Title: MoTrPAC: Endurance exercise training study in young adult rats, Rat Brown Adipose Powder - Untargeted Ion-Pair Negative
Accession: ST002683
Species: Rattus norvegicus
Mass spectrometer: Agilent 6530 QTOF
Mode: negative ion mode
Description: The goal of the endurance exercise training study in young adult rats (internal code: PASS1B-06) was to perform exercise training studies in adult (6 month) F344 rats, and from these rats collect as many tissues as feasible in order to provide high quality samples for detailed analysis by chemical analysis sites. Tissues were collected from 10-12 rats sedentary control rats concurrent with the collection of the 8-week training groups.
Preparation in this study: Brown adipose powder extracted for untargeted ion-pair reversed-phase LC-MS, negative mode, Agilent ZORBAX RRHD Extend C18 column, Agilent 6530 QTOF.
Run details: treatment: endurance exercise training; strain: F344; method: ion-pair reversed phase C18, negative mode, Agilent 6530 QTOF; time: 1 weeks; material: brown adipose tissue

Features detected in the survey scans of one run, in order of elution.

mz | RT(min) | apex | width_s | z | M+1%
536.914 | 0.13 | 2.1e3 | 13 | - | -
478.974 | 0.22 | 2.6e3 | 23 | - | -
362.291 | 0.23 | 2.5e3 | 9 | - | -
622.975 | 0.23 | 2.2e3 | 15 | - | -
558.958 | 0.27 | 3.2e3 | 44 | - | -
119.036 | 0.30 | 3.3e3 | 8 | - | -
103.041 | 0.32 | 2.1e3 | 5 | - | -
596.959 | 0.37 | 2.2e3 | 16 | - | -
540.968 | 0.42 | 3.0e3 | 9 | - | -
450.922 | 0.42 | 2.6e3 | 40 | - | -
545.006 | 0.45 | 2.1e3 | 41 | - | -
638.965 | 0.47 | 2.4e3 | 11 | - | -
578.926 | 0.48 | 2.1e3 | 35 | - | -
210.923 | 0.53 | 2.7e3 | 25 | - | -
600.953 | 0.53 | 2.5e3 | 30 | - | -
634.884 | 0.53 | 2.5e3 | 36 | - | -
638.970 | 0.53 | 2.4e3 | 28 | 1 | 51
734.908 | 0.55 | 2.0e3 | 38 | - | -
576.933 | 0.60 | 2.7e3 | 14 | 1 | 58
618.920 | 0.60 | 2.4e3 | 34 | - | -
622.970 | 0.62 | 2.9e3 | 32 | - | -
492.951 | 0.62 | 2.7e3 | 33 | - | -
528.905 | 0.63 | 2.1e3 | 37 | - | -
656.950 | 0.68 | 1.9e3 | 18 | - | -
634.928 | 0.70 | 2.0e3 | 29 | - | -
650.927 | 0.72 | 2.1e3 | 26 | - | -
698.933 | 0.72 | 2.0e3 | 14 | - | -
358.964 | 0.73 | 2.3e3 | 14 | - | -
494.935 | 0.77 | 2.3e3 | 16 | - | -
540.970 | 0.78 | 3.8e3 | 25 | - | -
492.947 | 0.78 | 2.6e3 | 6 | - | -
536.919 | 0.82 | 2.5e3 | 47 | - | -
382.983 | 0.85 | 2.0e3 | 31 | - | -
512.930 | 0.88 | 2.3e3 | 14 | - | -
210.922 | 0.90 | 2.1e3 | 7 | - | -
560.953 | 0.92 | 2.1e3 | 11 | - | -
482.997 | 0.98 | 6.6e3 | 5 | - | -
980.993 | 1.03 | 7.2e3 | 5 | - | -
405.016 | 1.05 | 8.9e3 | 9 | - | -
1118.943 | 1.05 | 7.0e3 | 6 | - | -
